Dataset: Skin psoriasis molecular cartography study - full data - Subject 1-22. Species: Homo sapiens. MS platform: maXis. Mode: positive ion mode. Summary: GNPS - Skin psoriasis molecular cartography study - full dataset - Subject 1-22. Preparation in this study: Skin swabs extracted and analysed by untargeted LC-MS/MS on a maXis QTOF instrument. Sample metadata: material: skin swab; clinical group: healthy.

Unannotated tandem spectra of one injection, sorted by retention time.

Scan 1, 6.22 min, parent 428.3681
masses = np.array([102.056,174.122,237.221,261.214,291.018,309.279,310.278,319.252,324.319,357.273,393.260,408.158,428.372])
heights = np.array([2,2,2,2,2,56,24,2,2,2,1,1,100])

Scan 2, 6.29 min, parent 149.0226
masses = np.array([121.022,149.025])
heights = np.array([9,100])

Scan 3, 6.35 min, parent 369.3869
masses = np.array([165.060,181.088,239.140,245.068,263.086,263.196,268.276,283.263,287.154,311.271,324.331,325.328,367.268,367.388,369.386])
heights = np.array([3,10,4,10,7,7,8,4,4,5,70,12,3,23,100])

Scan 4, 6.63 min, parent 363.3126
masses = np.array([89.059,97.099,133.085,151.102,159.114,171.103,177.107,178.121,195.120,257.244,259.245,301.259,361.265,363.315])
heights = np.array([22,8,39,26,10,10,15,14,65,22,11,8,9,100])

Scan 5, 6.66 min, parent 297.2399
masses = np.array([251.173,257.250,261.254,279.133,279.228,295.133,297.239])
heights = np.array([17,20,24,14,21,15,100])

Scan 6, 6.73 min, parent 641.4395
masses = np.array([109.100,124.087,133.083,155.146,161.092,175.154,217.191,239.144,241.160,247.172,253.190,255.169,299.200,318.245,341.166,415.312,435.332,436.329,454.351,471.323,623.431,624.435])
heights = np.array([40,43,40,72,47,55,44,75,39,44,46,43,42,40,47,42,91,54,90,52,89,100])

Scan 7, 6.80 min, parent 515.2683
masses = np.array([93.074,95.049,109.106,175.129,179.102,187.105,189.171,192.184,217.141,235.173,239.143,253.208,262.093,311.237,355.187,390.257,395.310,435.370,436.371,453.334,454.333,513.352])
heights = np.array([50,58,62,35,34,43,49,50,47,39,74,34,37,35,38,38,41,100,70,87,65,55])

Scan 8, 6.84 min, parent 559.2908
masses = np.array([230.200,247.153,277.183,283.176,299.154,315.159,315.194,317.202,319.226,332.224,349.162,377.210,397.235,427.298,441.225,441.358,480.140,539.361,543.314,556.444,557.389,559.288])
heights = np.array([3,2,1,4,3,2,3,4,1,4,3,3,2,3,2,5,3,3,3,4,3,100])

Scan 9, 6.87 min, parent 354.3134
masses = np.array([77.003,95.091,111.123,121.068,122.073,131.088,135.114,173.079,207.215,220.085,229.191,261.223,263.239,275.239,286.264,308.090,313.296,314.296,331.304,332.303,352.218,354.315])
heights = np.array([14,22,22,19,13,14,15,8,19,18,15,14,27,10,9,10,22,9,82,31,14,100])

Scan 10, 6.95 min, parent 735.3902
masses = np.array([89.058,117.092,177.110,236.055,243.112,309.167,317.210,326.105,349.260,423.133,485.311,557.351,615.447,616.443,617.452,635.470,655.492,656.499,697.329,733.461,733.508,735.391])
heights = np.array([1,2,2,1,1,1,1,1,1,1,1,1,6,3,2,3,4,2,1,2,2,100])

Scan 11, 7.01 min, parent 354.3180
masses = np.array([99.062,111.116,113.121,115.077,127.094,131.090,145.104,147.095,163.114,237.086,266.144,313.294,314.093,314.295,315.312,329.224,331.302,332.306,335.303,349.312,352.310,354.318])
heights = np.array([7,6,5,6,6,7,7,7,5,7,5,20,5,7,5,5,100,11,7,12,6,59])

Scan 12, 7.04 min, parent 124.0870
masses = np.array([123.093,124.038,124.088])
heights = np.array([8,25,100])

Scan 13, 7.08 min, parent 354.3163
masses = np.array([97.104,99.062,113.079,119.093,125.135,131.088,147.082,168.190,185.125,186.101,190.096,295.277,301.255,313.290,314.300,329.290,331.305,332.306,333.300,338.311,349.318,354.315])
heights = np.array([7,5,14,4,9,6,7,7,5,9,5,6,9,34,9,9,100,47,4,7,13,49])

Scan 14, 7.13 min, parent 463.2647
masses = np.array([171.134,185.137,187.096,213.054,223.069,229.121,242.173,245.162,267.174,313.207,337.251,363.331,383.318,384.315,415.320,416.365,421.175,425.390,443.355,461.328,461.365,463.259])
heights = np.array([10,10,9,11,18,10,9,11,9,10,7,6,100,25,6,7,7,6,12,5,18,6])

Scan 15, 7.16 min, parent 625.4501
masses = np.array([189.117,191.177,203.099,223.148,227.179,232.920,241.253,244.921,267.935,307.253,419.335,420.341,433.989,437.339,439.314,453.334,477.973,545.403,611.464,622.032,623.036,625.442])
heights = np.array([15,14,13,19,11,12,12,19,11,12,19,13,11,13,15,11,12,11,12,100,70,41])

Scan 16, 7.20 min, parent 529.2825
masses = np.array([111.044,127.144,177.105,195.131,196.110,234.118,235.128,236.210,239.148,257.192,259.128,313.200,319.191,337.283,375.297,388.229,391.337,409.319,449.387,514.389,527.326,529.276])
heights = np.array([13,10,9,8,11,12,5,10,8,11,7,8,7,8,9,6,14,12,23,6,5,100])

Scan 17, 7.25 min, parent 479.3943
masses = np.array([87.047,89.059,99.119,125.033,125.137,133.085,153.095,177.113,193.108,205.124,229.126,241.259,242.253,267.163,270.229,275.101,283.174,285.282,329.309,349.167,477.310,479.389])
heights = np.array([19,54,23,17,19,100,20,82,18,16,22,26,20,16,19,21,69,40,27,17,17,76])

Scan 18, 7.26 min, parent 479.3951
masses = np.array([89.060,117.089,143.074,161.094,177.111,197.232,250.176,283.178,284.179,285.278,329.303,345.168,348.311,449.288,467.826,476.284,477.228])
heights = np.array([59,20,36,34,100,39,20,69,48,51,30,19,18,19,34,33,24])

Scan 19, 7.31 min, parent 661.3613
masses = np.array([133.086,171.097,177.111,189.113,191.119,195.062,199.153,308.162,317.167,343.333,359.184,369.318,371.237,423.331,437.325,452.344,498.384,541.406,581.484,583.464,659.512,661.355])
heights = np.array([5,2,4,2,2,3,2,2,2,2,2,2,2,2,2,2,2,8,2,2,2,100])

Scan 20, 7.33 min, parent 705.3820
masses = np.array([133.085,175.096,207.054,219.119,239.164,255.230,283.259,319.227,325.271,369.229,585.431,586.432,587.436,603.446,604.445,605.453,625.483,626.494,667.408,703.426,703.497,705.382])
heights = np.array([1,1,1,1,1,1,1,1,1,1,7,1,1,1,1,2,3,1,1,2,1,100])

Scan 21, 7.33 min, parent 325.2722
masses = np.array([123.114,267.158,323.307,325.268])
heights = np.array([4,4,5,100])

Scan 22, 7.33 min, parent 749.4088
masses = np.array([133.089,135.083,175.134,181.088,209.131,232.191,323.203,361.264,425.339,589.362,625.419,629.459,630.483,647.485,648.469,649.455,669.522,670.505,746.478,747.459,747.501,749.408])
heights = np.array([2,2,2,2,2,1,1,1,1,2,1,14,3,2,3,2,2,2,1,2,3,100])

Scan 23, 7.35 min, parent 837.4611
masses = np.array([89.061,99.078,113.060,177.115,204.147,239.112,280.171,289.197,329.160,332.189,496.346,523.271,667.336,717.512,718.513,736.548,737.531,749.401,757.555,833.470,835.459,837.460])
heights = np.array([4,4,3,5,3,4,3,3,3,3,3,3,3,15,5,5,9,5,3,3,3,100])

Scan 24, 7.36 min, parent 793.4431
masses = np.array([117.090,123.044,132.100,133.085,175.124,319.238,323.147,453.330,475.400,533.278,597.389,673.459,674.480,691.506,692.485,694.503,713.545,714.546,777.477,791.430,791.501,793.434])
heights = np.array([2,2,2,2,2,3,2,2,2,2,2,4,5,5,2,2,5,5,2,2,4,100])

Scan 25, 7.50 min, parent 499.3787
masses = np.array([145.103,175.148,187.153,189.166,190.172,191.178,192.185,203.180,209.117,215.178,217.194,233.155,235.176,249.185,273.137,355.321,379.342,439.315,439.349,467.350,497.377,499.383])
heights = np.array([15,70,17,94,30,57,32,17,17,23,30,19,21,29,18,16,32,18,23,19,17,100])

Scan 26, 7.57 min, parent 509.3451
masses = np.array([133.084,177.111,181.092,185.130,191.102,201.154,203.172,263.205,271.075,282.276,283.181,285.186,285.228,299.291,319.256,337.206,408.301,493.406,494.405,495.415,507.362,509.346])
heights = np.array([9,13,8,7,9,6,9,6,8,8,15,5,7,12,5,6,6,40,32,12,9,100])

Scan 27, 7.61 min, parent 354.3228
masses = np.array([85.043,97.048,97.102,99.061,109.103,111.063,175.148,185.146,196.074,230.143,313.292,331.301,331.824,332.302,333.304,349.317,349.339,350.106,351.318])
heights = np.array([6,6,7,7,5,8,5,3,4,6,19,100,4,29,12,6,6,3,7])

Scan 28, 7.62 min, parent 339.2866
masses = np.array([85.100,95.086,111.113,140.070,203.176,218.084,303.107,339.284])
heights = np.array([13,11,11,9,12,10,6,100])

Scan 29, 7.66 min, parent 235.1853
masses = np.array([135.051])
heights = np.array([100])

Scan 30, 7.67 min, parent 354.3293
masses = np.array([95.016,99.059,113.078,117.073,119.081,121.074,131.076,131.097,139.146,145.101,147.081,157.124,184.157,239.212,245.224,313.293,331.300,331.349,332.303,333.313,349.311,352.742])
heights = np.array([12,17,19,17,7,12,9,6,8,9,9,9,11,6,7,16,100,4,28,14,20,6])

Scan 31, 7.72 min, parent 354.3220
masses = np.array([83.085,97.096,99.062,101.042,113.077,117.071,131.088,147.084,155.101,181.194,184.067,247.202,253.237,295.065,310.139,313.295,314.297,331.302,333.027,333.305,349.311,354.318])
heights = np.array([7,5,9,7,7,13,22,6,5,6,6,5,6,6,6,16,11,92,4,6,6,100])

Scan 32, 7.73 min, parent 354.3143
masses = np.array([77.007,95.018,97.045,97.100,99.063,103.058,111.115,113.075,120.045,149.090,181.136,183.158,295.290,313.291,314.292,330.278,331.304,332.305,333.278,333.311,349.307,354.318])
heights = np.array([6,3,3,5,6,4,4,3,4,3,5,3,4,16,4,3,100,29,3,5,7,91])

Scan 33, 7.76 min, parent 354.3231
masses = np.array([75.026,95.016,103.055,113.078,127.076,133.089,148.087,151.153,181.133,195.176,211.206,212.245,226.210,244.221,247.215,269.130,313.289,314.293,331.302,332.304,333.299,349.309])
heights = np.array([7,5,4,4,4,5,6,4,8,7,5,5,4,6,6,4,18,12,100,33,8,8])

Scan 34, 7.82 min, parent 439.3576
masses = np.array([95.047,95.088,109.100,123.044,123.115,135.119,151.145,162.136,191.181,217.127,234.151,241.198,248.164,249.140,249.188,269.220,293.140,307.155,332.267,393.361,422.355,437.286])
heights = np.array([35,100,59,53,37,32,32,38,60,35,37,40,35,39,43,57,40,35,34,58,57,41])

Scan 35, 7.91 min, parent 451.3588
masses = np.array([95.084,109.103,127.075,135.119,150.142,187.150,189.159,201.161,203.184,217.190,222.116,255.208,261.187,267.223,268.221,269.227,281.231,307.233,391.341,392.339,415.210,451.361])
heights = np.array([15,15,12,16,15,20,10,42,21,13,12,10,19,18,10,10,18,12,38,15,10,100])

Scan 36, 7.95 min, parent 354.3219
masses = np.array([75.025,99.063,111.064,117.068,132.093,145.101,147.083,155.119,211.042,211.191,225.205,249.259,261.227,295.158,297.251,313.293,331.302,332.308,333.308,338.343,350.319,354.319])
heights = np.array([7,10,4,5,6,4,5,4,6,5,4,5,4,7,4,22,100,27,12,4,10,91])

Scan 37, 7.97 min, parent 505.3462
masses = np.array([82.025,141.085,159.118,175.145,183.098,195.100,207.145,209.126,277.177,295.183,341.264,341.344,419.230,447.241,468.415,469.390,489.341,489.412,490.431,503.326,503.398,505.352])
heights = np.array([2,2,4,3,1,2,2,2,2,3,2,2,1,2,2,2,2,2,2,3,2,100])

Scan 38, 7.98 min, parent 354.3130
masses = np.array([83.082,95.017,97.102,109.105,125.135,131.087,135.083,141.161,145.104,158.103,165.104,169.093,250.145,295.289,313.297,314.298,331.303,332.305,333.311,335.331,349.316,350.306])
heights = np.array([5,13,5,5,4,10,4,4,5,4,8,4,6,4,22,9,100,16,7,5,7,4])

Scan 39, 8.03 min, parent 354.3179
masses = np.array([81.000,83.091,95.014,107.050,111.116,117.074,131.086,145.096,147.088,167.117,230.145,235.239,237.258,295.279,313.289,314.289,331.303,332.307,333.300,349.310,350.313,354.319])
heights = np.array([3,3,4,5,4,6,8,3,4,3,7,3,3,3,19,4,100,30,3,4,4,61])

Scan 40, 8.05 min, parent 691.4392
masses = np.array([147.100,175.105,190.117,198.130,209.079,218.165,227.123,309.097,309.154,347.173,397.216,435.192,436.206,437.208,469.313,483.360,484.378,505.336,652.457,689.421,689.467,691.439])
heights = np.array([5,4,4,4,5,4,12,5,4,4,6,5,4,6,4,7,4,16,5,4,6,100])

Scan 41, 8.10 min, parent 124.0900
masses = np.array([115.969,124.088])
heights = np.array([3,100])

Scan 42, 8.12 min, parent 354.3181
masses = np.array([75.026,77.007,97.012,97.046,99.060,112.063,117.073,131.088,135.085,147.086,229.198,255.210,289.260,313.292,314.292,331.303,331.363,332.308,333.299,349.313,350.315,354.318])
heights = np.array([3,3,4,6,5,5,7,10,4,7,4,4,5,27,4,100,4,28,4,4,5,65])

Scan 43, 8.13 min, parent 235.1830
masses = np.array([86.093,178.120,187.126,235.181])
heights = np.array([19,4,5,100])

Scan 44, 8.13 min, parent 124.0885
masses = np.array([123.080,123.095,123.991,124.038,124.088,124.116])
heights = np.array([2,3,1,12,100,4])

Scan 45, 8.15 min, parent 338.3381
masses = np.array([117.087,159.088,256.259,257.271,336.335,338.340])
heights = np.array([10,9,43,13,9,100])

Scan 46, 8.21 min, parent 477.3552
masses = np.array([109.105,155.103,255.127,255.215,307.120,373.249,422.327,466.286,475.322,477.355])
heights = np.array([4,3,1,5,4,5,6,4,3,100])

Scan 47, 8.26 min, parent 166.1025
masses = np.array([120.082,124.086])
heights = np.array([41,100])

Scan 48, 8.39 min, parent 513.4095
masses = np.array([125.066,137.057,163.077,167.103,181.085,181.134,181.158,199.056,199.124,209.117,227.136,239.159,239.241,325.212,329.171,337.302,381.275,462.990,476.226,511.376,511.405,513.412])
heights = np.array([6,5,4,5,6,3,2,5,4,19,5,2,6,5,5,4,4,3,4,3,4,100])

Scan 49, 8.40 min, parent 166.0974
masses = np.array([124.088,125.086,166.099])
heights = np.array([21,12,100])

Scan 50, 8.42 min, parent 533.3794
masses = np.array([101.070,105.005,109.067,111.081,125.056,126.065,138.063,243.141,254.040,267.121,282.278,327.289,331.208,419.145,446.332,474.366,495.267,517.403,531.372,531.420,531.446,533.382])
heights = np.array([2,2,2,2,2,2,2,3,2,2,2,2,2,2,2,2,2,2,7,3,2,100])

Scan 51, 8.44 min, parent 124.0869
masses = np.array([123.094,124.038,124.087])
heights = np.array([2,12,100])

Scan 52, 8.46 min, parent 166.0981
masses = np.array([124.091,125.070,166.098])
heights = np.array([14,6,100])

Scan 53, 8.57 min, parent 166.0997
masses = np.array([123.090,124.086,136.057,148.088,166.099])
heights = np.array([2,13,1,3,100])

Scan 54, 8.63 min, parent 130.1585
masses = np.array([130.070,130.122,130.160])
heights = np.array([21,13,100])

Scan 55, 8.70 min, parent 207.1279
masses = np.array([124.086,133.086,148.088,150.071,161.037,165.113,166.107,207.125])
heights = np.array([12,10,7,9,10,68,13,100])

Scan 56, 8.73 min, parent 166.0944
masses = np.array([109.099,124.087,125.089,131.823,151.008,164.119,166.098])
heights = np.array([2,25,3,1,2,1,100])

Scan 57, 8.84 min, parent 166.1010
masses = np.array([81.041,124.088,125.068,148.084])
heights = np.array([7,100,9,17])

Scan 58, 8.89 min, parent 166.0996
masses = np.array([124.089,148.084,166.097])
heights = np.array([29,4,100])

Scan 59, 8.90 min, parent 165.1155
masses = np.array([124.088,165.114])
heights = np.array([61,100])

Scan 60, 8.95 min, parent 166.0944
masses = np.array([85.039,95.062,123.898,124.088,125.074,148.091,151.014,166.098])
heights = np.array([1,3,2,11,2,3,3,100])

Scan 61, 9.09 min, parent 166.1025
masses = np.array([84.042,124.088,125.069,125.089,148.087,151.009])
heights = np.array([19,100,16,17,16,13])

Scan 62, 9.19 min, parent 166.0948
masses = np.array([120.082,124.086,125.066,149.090,152.056,166.098])
heights = np.array([2,15,1,3,2,100])

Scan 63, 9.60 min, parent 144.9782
masses = np.array([85.040,103.956,121.966,122.966,131.967,144.981])
heights = np.array([9,6,71,4,14,100])

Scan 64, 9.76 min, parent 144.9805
masses = np.array([103.952,104.045,121.965,123.969,144.982])
heights = np.array([6,10,71,11,100])

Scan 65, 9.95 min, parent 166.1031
masses = np.array([84.040,95.062,124.087,125.084,148.089])
heights = np.array([7,10,100,20,10])
